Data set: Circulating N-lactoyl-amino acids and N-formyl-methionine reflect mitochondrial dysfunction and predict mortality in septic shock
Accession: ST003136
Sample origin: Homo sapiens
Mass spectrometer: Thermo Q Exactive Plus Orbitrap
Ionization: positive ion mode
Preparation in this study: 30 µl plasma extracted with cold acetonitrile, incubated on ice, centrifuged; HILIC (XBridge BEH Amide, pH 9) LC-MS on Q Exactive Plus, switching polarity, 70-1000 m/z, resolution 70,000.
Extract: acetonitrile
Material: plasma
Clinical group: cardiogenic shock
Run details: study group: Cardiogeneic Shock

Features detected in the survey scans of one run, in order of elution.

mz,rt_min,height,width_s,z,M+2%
319.165,3.69,6.4e5,10,1,-
181.038,3.69,2.9e5,21,-,-
560.206,3.69,2.8e5,5,-,-
190.098,3.69,1.6e5,6,-,-
232.043,3.69,1.5e5,25,-,-
113.107,3.69,1.3e5,5,-,-
337.051,3.69,1.1e5,19,-,-
872.076,3.69,1.1e5,19,-,-
207.113,3.69,1.0e5,9,-,-
311.548,3.69,7.4e4,22,-,-
464.300,3.69,6.5e4,10,-,-
92.057,3.69,6.2e4,4,-,-
71.037,3.69,5.5e4,17,-,-
181.072,3.69,5.4e4,13,-,-
246.124,3.69,5.1e4,8,-,-
141.999,3.69,5.1e4,9,-,-
878.067,3.69,4.8e4,10,-,-
81.034,3.69,4.3e4,19,-,-
183.035,3.69,4.3e4,19,-,-
253.216,3.69,4.2e4,25,-,-
310.550,3.69,4.1e4,16,-,-
421.549,3.69,4.0e4,15,-,-
363.553,3.69,3.6e4,7,-,-
248.092,3.71,1.2e6,5,1,-
179.041,3.71,9.1e5,21,-,-
129.066,3.71,8.5e5,7,1,-
247.108,3.71,8.5e5,5,1,-
147.076,3.71,8.0e5,5,-,-
148.043,3.71,7.9e5,7,-,-
136.076,3.71,5.9e5,5,-,-
266.116,3.71,3.2e5,6,-,-
83.060,3.71,2.5e5,28,-,-
171.076,3.71,1.9e5,6,-,-
101.071,3.71,1.8e5,17,-,-
153.041,3.71,1.7e5,12,-,-
397.044,3.71,1.7e5,20,-,-
289.041,3.71,1.6e5,22,-,-
662.061,3.71,1.3e5,25,-,-
219.113,3.71,1.0e5,6,-,-
412.306,3.71,1.0e5,6,-,-
108.081,3.71,9.4e4,8,-,-
419.552,3.71,8.3e4,12,-,-
871.077,3.71,7.6e4,22,-,-
105.090,3.71,6.3e4,21,-,-
552.559,3.71,4.2e4,17,-,-
221.041,3.71,3.5e4,18,-,-
391.053,3.73,1.1e6,21,-,-
393.050,3.73,1.0e6,21,-,-
177.043,3.73,1.0e6,21,-,-
285.047,3.73,7.7e5,21,-,-
501.053,3.73,7.6e5,26,-,-
442.059,3.73,6.7e5,22,-,-
395.047,3.73,5.4e5,20,-,-
283.050,3.73,5.4e5,20,-,-
707.076,3.73,5.3e5,28,-,-
287.044,3.73,5.2e5,20,-,-
450.048,3.73,5.1e5,22,-,-
552.060,3.73,5.0e5,26,-,-
389.056,3.73,4.8e5,20,-,-
553.058,3.73,4.7e5,20,-,-
554.056,3.73,4.5e5,26,1,34
503.050,3.73,3.8e5,25,-,-
240.102,3.73,3.7e5,10,1,-
721.055,3.73,3.7e5,31,-,-
551.061,3.73,3.2e5,21,-,-
159.076,3.73,3.1e5,10,-,-
302.123,3.73,2.9e5,6,-,-
495.062,3.73,2.8e5,20,-,-
79.228,3.73,2.7e5,25,-,-
550.062,3.73,2.4e5,25,-,-
128.045,3.73,2.3e5,13,-,-
79.006,3.73,2.2e5,25,-,-
607.059,3.73,2.2e5,27,-,-
79.450,3.73,2.2e5,25,-,-
660.063,3.73,2.0e5,31,-,-
605.062,3.73,2.0e5,26,1,-
339.048,3.73,2.0e5,20,-,-
304.129,3.73,1.9e5,6,-,-
658.066,3.73,1.8e5,28,-,-
447.051,3.73,1.5e5,22,-,-
230.046,3.73,1.5e5,25,-,-
98.060,3.73,1.4e5,17,-,-
873.075,3.73,1.4e5,15,-,-
874.074,3.73,1.4e5,20,1,-
102.055,3.73,1.4e5,25,-,-
456.332,3.73,1.3e5,7,-,-
505.048,3.73,1.3e5,14,-,-
272.186,3.73,1.2e5,11,-,-
609.055,3.73,1.2e5,21,-,-
452.045,3.73,1.2e5,25,-,-
603.064,3.73,1.1e5,19,-,-
79.672,3.73,1.1e5,11,-,-
78.784,3.73,1.1e5,20,-,-
341.044,3.73,1.1e5,23,-,-
118.050,3.73,1.0e5,11,-,-
723.052,3.73,9.7e4,20,-,-
454.207,3.73,7.9e4,7,-,-
664.057,3.73,7.5e4,12,-,-
145.061,3.73,7.2e4,13,-,-
449.047,3.73,6.4e4,20,-,-
140.046,3.73,6.0e4,12,-,-
366.549,3.73,5.3e4,15,-,-
554.556,3.73,4.6e4,9,-,-
95.024,3.73,4.4e4,28,-,-
980.080,3.73,4.2e4,13,-,-
168.033,3.73,4.1e4,7,-,-
390.054,3.73,3.8e4,6,-,-
313.545,3.73,3.7e4,21,-,-
297.242,3.73,3.7e4,15,-,-
144.066,3.75,7.1e5,16,1,-
127.050,3.75,6.9e5,12,1,-
114.055,3.75,3.6e5,17,-,-
76.039,3.75,3.3e5,13,-,-
141.066,3.75,2.1e5,11,-,-
124.039,3.75,1.8e5,25,-,-
160.097,3.75,1.8e5,6,-,-
445.054,3.75,1.5e5,23,-,-
158.081,3.75,1.3e5,17,-,-
187.097,3.75,1.3e5,8,-,-
157.061,3.75,1.2e5,5,-,-
100.039,3.75,1.2e5,16,-,-
131.082,3.75,1.1e5,10,-,-
656.069,3.75,1.1e5,29,-,-
224.092,3.75,1.0e5,4,-,-
90.055,3.75,1.0e5,13,-,-
146.081,3.75,9.9e4,7,-,-
138.055,3.75,9.5e4,20,-,-
126.022,3.75,8.9e4,6,-,-
190.107,3.75,8.7e4,21,-,-
217.107,3.75,8.6e4,7,-,-
155.045,3.75,7.9e4,6,-,-
93.065,3.75,7.6e4,18,-,-
113.071,3.75,7.2e4,23,-,-
271.227,3.75,6.9e4,25,-,-
471.176,3.75,6.8e4,5,-,-
154.050,3.75,6.7e4,11,-,-
153.066,3.75,6.0e4,26,-,-
155.070,3.75,6.0e4,31,-,-
344.139,3.75,5.8e4,10,-,-
205.064,3.75,5.3e4,5,-,-
173.081,3.75,5.0e4,8,-,-
129.102,3.75,5.0e4,25,-,-
81.070,3.75,4.2e4,15,-,-
178.061,3.75,4.1e4,8,-,-
161.092,3.75,3.9e4,11,-,-
167.107,3.75,3.9e4,8,-,-
188.128,3.77,4.8e5,5,-,-
125.071,3.77,4.6e5,17,-,-
113.060,3.77,3.8e5,4,-,-
182.048,3.77,3.7e5,4,-,-
123.055,3.77,3.3e5,10,-,-
187.071,3.77,2.8e5,5,-,-
142.123,3.77,2.6e5,5,-,-
85.028,3.77,2.4e5,6,-,-
99.055,3.77,2.3e5,32,-,-
170.970,3.77,1.8e5,4,-,-
337.252,3.77,1.6e5,5,-,-
361.166,3.77,1.5e5,8,-,-
97.076,3.77,1.4e5,11,-,-
107.086,3.77,1.3e5,7,-,-
86.060,3.77,1.3e5,26,-,-
500.077,3.77,1.2e5,5,-,-
120.011,3.77,1.2e5,28,-,-
186.076,3.77,1.1e5,5,-,-
153.091,3.77,1.1e5,6,-,-
152.107,3.77,9.7e4,4,-,-
98.071,3.77,9.6e4,36,-,-
238.107,3.77,8.3e4,10,-,-
119.086,3.77,7.3e4,27,-,-
500.286,3.77,6.4e4,10,-,-
95.086,3.77,6.3e4,22,-,-
140.082,3.77,6.2e4,10,-,-
168.066,3.77,5.9e4,8,-,-
126.055,3.77,5.4e4,28,-,-
337.175,3.77,4.9e4,7,-,-
137.060,3.77,4.7e4,12,-,-
97.065,3.77,3.9e4,21,-,-
174.076,3.77,3.9e4,6,-,-
109.101,3.77,3.8e4,22,-,-
307.165,3.77,3.7e4,6,-,-
204.123,3.77,3.7e4,26,-,-
184.097,3.77,3.5e4,12,-,-
121.028,3.79,6.0e5,5,-,-
488.298,3.79,4.8e5,11,1,-
511.374,3.79,4.7e5,10,1,-
254.220,3.79,4.3e5,8,-,-
271.092,3.79,2.8e5,7,1,-
175.071,3.79,2.4e5,8,-,-
196.061,3.79,2.2e5,6,-,-
364.196,3.79,2.2e5,6,-,-
321.019,3.79,2.0e5,5,-,-
256.224,3.79,1.5e5,7,-,-
153.127,3.79,1.1e5,6,-,-
323.016,3.79,1.1e5,5,-,-
484.254,3.79,1.0e5,5,-,-
135.117,3.79,9.6e4,6,-,-
347.170,3.79,9.3e4,5,-,-
310.176,3.79,8.4e4,16,-,-
286.140,3.79,8.3e4,8,-,-
524.369,3.79,6.5e4,10,-,-
